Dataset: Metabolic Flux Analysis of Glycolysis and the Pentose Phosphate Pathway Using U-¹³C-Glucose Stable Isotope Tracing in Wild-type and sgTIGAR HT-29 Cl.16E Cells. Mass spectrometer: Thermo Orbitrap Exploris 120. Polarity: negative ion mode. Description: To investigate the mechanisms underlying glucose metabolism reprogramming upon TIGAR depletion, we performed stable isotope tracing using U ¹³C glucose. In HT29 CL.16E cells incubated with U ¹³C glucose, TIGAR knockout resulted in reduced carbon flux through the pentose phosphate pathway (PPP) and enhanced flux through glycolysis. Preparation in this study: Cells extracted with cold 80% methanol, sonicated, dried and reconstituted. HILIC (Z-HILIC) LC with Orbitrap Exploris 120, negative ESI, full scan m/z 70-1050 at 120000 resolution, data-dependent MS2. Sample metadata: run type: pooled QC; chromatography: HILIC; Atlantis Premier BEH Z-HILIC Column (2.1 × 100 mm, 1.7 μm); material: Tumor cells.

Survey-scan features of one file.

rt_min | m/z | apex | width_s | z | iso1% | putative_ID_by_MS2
5.87 | 191.020 | 7.1e6 | 6 | 1 | 8 | Citric acid, C6H8O7 [M-H]-
5.87 | 270.029 | 5.6e5 | 2 | 1 | 8 |
5.88 | 219.062 | 3.9e5 | 2 | 1 | 8 |
5.88 | 216.928 | 3.3e5 | 6 | - | - |
5.88 | 318.877 | 2.4e5 | 7 | - | - |
5.88 | 256.013 | 3.5e5 | 3 | 1 | 6 |
5.91 | 194.906 | 7.6e5 | 7 | - | - |
5.93 | 259.022 | 1.5e6 | 3 | 1 | 7 |
5.94 | 289.033 | 5.5e5 | 3 | 1 | 8 |
5.95 | 173.009 | 8.0e5 | 4 | 1 | 8 |
5.95 | 282.958 | 3.1e5 | 7 | 1 | 5 |
5.96 | 362.051 | 3.1e5 | 3 | 1 | 10 |
6.00 | 239.017 | 3.5e5 | 6 | 1 | 6 |
6.00 | 189.052 | 1.4e7 | 3 | 1 | 7 | C6H9N2O5-
6.00 | 171.041 | 6.6e5 | 2 | 1 | 7 | C6H7N2O4-
6.00 | 153.031 | 3.6e5 | 3 | 1 | 5 | C6H5N2O3-
6.00 | 280.036 | 3.0e5 | 7 | - | - |
6.02 | 168.043 | 1.8e7 | 5 | 1 | 4 |
6.02 | 203.067 | 3.9e6 | 3 | 1 | 8 |
6.02 | 242.080 | 2.6e6 | 5 | 1 | 8 | C7H17NO6P-
6.02 | 185.057 | 9.5e5 | 3 | 1 | 7 | C7H9N2O4-
6.02 | 159.078 | 3.6e5 | 3 | 1 | 6 | C6H11N2O3-
6.04 | 246.073 | 4.2e5 | 3 | 1 | 9 |
6.05 | 175.036 | 2.5e5 | 2 | 1 | 7 |
6.06 | 154.062 | 4.4e5 | 7 | 1 | 8 | histidine, C6H9N3O2 [M-H]-
6.12 | 259.022 | 3.1e6 | 3 | 1 | 7 |
6.13 | 349.054 | 3.3e5 | 2 | 1 | 8 |
6.13 | 236.988 | 2.9e5 | 8 | - | - |
6.14 | 191.020 | 1.1e7 | 3 | 1 | 8 | Citric acid, C6H8O7 [M-H]-
6.15 | 356.990 | 6.3e5 | 2 | 1 | 6 |
6.15 | 275.008 | 4.0e5 | 2 | 1 | 7 |
6.15 | 377.993 | 2.9e5 | 2 | - | - |
6.16 | 194.927 | 2.9e6 | 2 | - | - |
6.16 | 259.839 | 1.3e6 | 2 | - | - |
6.16 | 216.909 | 1.1e6 | 2 | - | - |
6.16 | 196.885 | 8.8e5 | 2 | - | - |
6.16 | 174.937 | 7.6e5 | 3 | - | - |
6.16 | 179.883 | 5.0e5 | 2 | - | - |
6.16 | 196.923 | 2.8e5 | 2 | - | - |
6.16 | 176.917 | 2.5e5 | 2 | - | - |
6.17 | 243.018 | 4.9e5 | 1 | 1 | 6 | C6H11O8S-
6.17 | 393.010 | 3.5e5 | 3 | 1 | 10 |
6.18 | 294.993 | 9.0e5 | 4 | 1 | 8 |
6.18 | 196.894 | 3.0e5 | 3 | - | - |
6.19 | 236.988 | 4.0e5 | 3 | - | - |
6.22 | 211.001 | 7.7e5 | 3 | 1 | 5 |
6.22 | 308.978 | 4.1e5 | 3 | 1 | 6 | C5H11O11P2-
6.23 | 259.022 | 1.2e6 | 2 | 1 | 7 |
6.23 | 196.895 | 2.8e5 | 8 | - | - |
6.23 | 275.008 | 2.6e5 | 3 | - | - |
6.24 | 184.986 | 2.5e6 | 2 | 1 | 3 |
6.24 | 236.023 | 7.9e5 | 3 | 1 | 8 |
6.24 | 166.975 | 2.6e5 | 2 | 1 | 4 | C3H4O6P-
6.24 | 218.013 | 2.5e5 | 3 | 1 | 7 |
6.24 | 392.903 | 6.4e6 | 4 | 1 | 18 |
6.24 | 264.474 | 1.4e6 | 4 | 1 | 3 |
6.24 | 217.003 | 5.2e5 | 8 | 1 | 6 |
6.24 | 278.872 | 3.1e5 | 5 | 1 | 13 |
6.25 | 263.475 | 9.8e6 | 4 | 2 | 25 |
6.25 | 201.025 | 4.0e6 | 6 | 1 | 12 |
6.31 | 254.991 | 8.5e5 | 2 | 1 | 6 |
6.32 | 338.066 | 3.9e6 | 3 | 1 | 11 |
6.32 | 229.047 | 2.6e6 | 3 | 1 | 9 |
6.32 | 247.057 | 8.2e5 | 3 | 1 | 11 |
6.33 | 386.033 | 1.7e6 | 3 | 1 | 12 |
6.35 | 303.083 | 1.1e6 | 3 | 1 | 13 |
6.35 | 184.986 | 6.5e5 | 6 | 1 | 5 | C3H6O7P-
6.36 | 317.099 | 5.8e5 | 3 | 1 | 11 |
6.37 | 275.017 | 5.9e5 | 4 | 1 | 7 |
6.39 | 354.061 | 1.0e7 | 3 | 1 | 11 |
6.39 | 261.073 | 2.0e6 | 3 | 1 | 11 |
6.39 | 376.043 | 1.1e6 | 3 | 1 | 10 |
6.40 | 271.057 | 8.2e5 | 3 | 1 | 11 |
6.40 | 275.088 | 4.4e5 | 3 | 1 | 13 |
6.40 | 398.025 | 3.7e5 | 3 | 1 | 9 |
6.43 | 194.906 | 1.6e6 | 9 | - | - |
6.43 | 195.906 | 2.7e5 | 9 | 1 | 8 |
6.51 | 294.993 | 3.5e6 | 5 | 1 | 8 |
6.51 | 293.997 | 8.7e5 | 5 | - | - |
6.51 | 372.970 | 5.6e5 | 5 | 1 | 15 |
6.51 | 336.044 | 2.5e5 | 4 | - | - |
6.52 | 337.040 | 9.3e5 | 5 | 1 | 12 |
6.52 | 184.955 | 3.5e5 | 5 | - | - |
6.52 | 168.999 | 2.5e5 | 4 | 1 | 11 |
6.54 | 251.962 | 2.2e6 | 6 | 2 | 23 |
6.54 | 392.903 | 1.7e6 | 6 | 1 | 18 |
6.54 | 201.025 | 1.4e6 | 7 | 1 | 12 |
6.54 | 217.003 | 5.1e5 | 6 | 1 | 7 |
6.54 | 252.960 | 2.8e5 | 6 | 2 | 17 |
6.60 | 157.014 | 9.8e5 | 3 | 1 | 7 |
6.60 | 175.025 | 5.9e5 | 3 | 1 | 7 |
6.61 | 191.020 | 4.3e7 | 13 | 1 | 7 | Citric acid, C6H8O7 [M-H]-
6.62 | 305.069 | 2.5e7 | 4 | 2 | 26 |
6.62 | 272.089 | 5.8e6 | 4 | 1 | 11 |
6.62 | 304.061 | 3.6e6 | 5 | - | - | C10H14N3O6S-
6.62 | 306.076 | 2.6e6 | 4 | 1 | 13 |
6.62 | 338.049 | 2.5e6 | 4 | 1 | 11 |
6.62 | 306.067 | 1.9e6 | 4 | 2 | 30 |
6.62 | 254.078 | 1.3e6 | 4 | 1 | 11 |
6.62 | 296.063 | 9.3e5 | 4 | 2 | 21 |
6.62 | 316.060 | 3.9e5 | 5 | 2 | 31 |
6.62 | 179.046 | 3.5e5 | 4 | 1 | 7 | C8H7N2O3-
6.62 | 210.088 | 2.9e5 | 4 | 1 | 12 |
6.63 | 275.017 | 5.0e5 | 6 | - | - |
6.63 | 202.079 | 3.1e5 | 7 | 1 | 10 |
6.64 | 173.009 | 2.6e6 | 13 | - | - | C6H5O6-
6.64 | 191.031 | 3.5e5 | 7 | - | - |
6.64 | 191.029 | 3.0e5 | 8 | - | - |
6.66 | 333.028 | 5.2e5 | 3 | 2 | 27 |
6.66 | 334.026 | 2.5e5 | 3 | 2 | 28 |
6.66 | 361.996 | 2.5e5 | 4 | - | - |
6.71 | 189.041 | 3.7e5 | 3 | 1 | 8 | C7H9O6-
6.77 | 290.968 | 1.5e6 | 4 | 1 | 6 |
6.77 | 312.950 | 3.8e5 | 4 | 1 | 6 |
6.78 | 191.020 | 2.0e7 | 5 | 1 | 7 | Citric acid, C6H8O7 [M-H]-
6.78 | 293.997 | 3.9e5 | 4 | - | - |
6.79 | 294.993 | 1.5e6 | 4 | 1 | 9 |
6.79 | 337.040 | 3.4e5 | 5 | 1 | 11 |
6.79 | 372.970 | 2.6e5 | 4 | 1 | 16 |
6.81 | 173.009 | 1.7e6 | 5 | 1 | 7 | C6H5O6-
6.85 | 194.906 | 1.8e6 | 16 | - | - |
6.85 | 393.010 | 3.8e5 | 8 | 1 | 10 |
6.85 | 272.883 | 2.4e5 | 14 | - | - |
6.86 | 195.906 | 3.0e5 | 15 | 1 | 8 |
7.09 | 173.104 | 2.2e6 | 10 | 1 | 7 | C6H14N4O2 [M-H]-
7.09 | 255.108 | 6.1e5 | 11 | 1 | 9 |
7.09 | 258.082 | 3.8e5 | 9 | 1 | 7 |
7.09 | 369.198 | 2.4e5 | 6 | 1 | 13 |
7.10 | 154.947 | 2.5e5 | 102 | - | - |
7.54 | 227.101 | 4.8e5 | 16 | 1 | 9 |
7.54 | 230.076 | 4.6e5 | 15 | 1 | 7 |
7.61 | 251.470 | 3.3e5 | 29 | - | - |
8.51 | 246.981 | 2.6e5 | 108 | - | - |
9.19 | 168.989 | 8.5e5 | 158 | 1 | 4 |
9.19 | 256.236 | 2.4e5 | 57 | - | - |
9.22 | 283.264 | 5.4e5 | 56 | - | - |
9.31 | 255.233 | 1.4e6 | 61 | - | - |
9.33 | 384.971 | 5.8e5 | 155 | - | - |
9.35 | 239.060 | 2.4e5 | 61 | - | - |
9.40 | 223.028 | 8.5e5 | 60 | - | - |
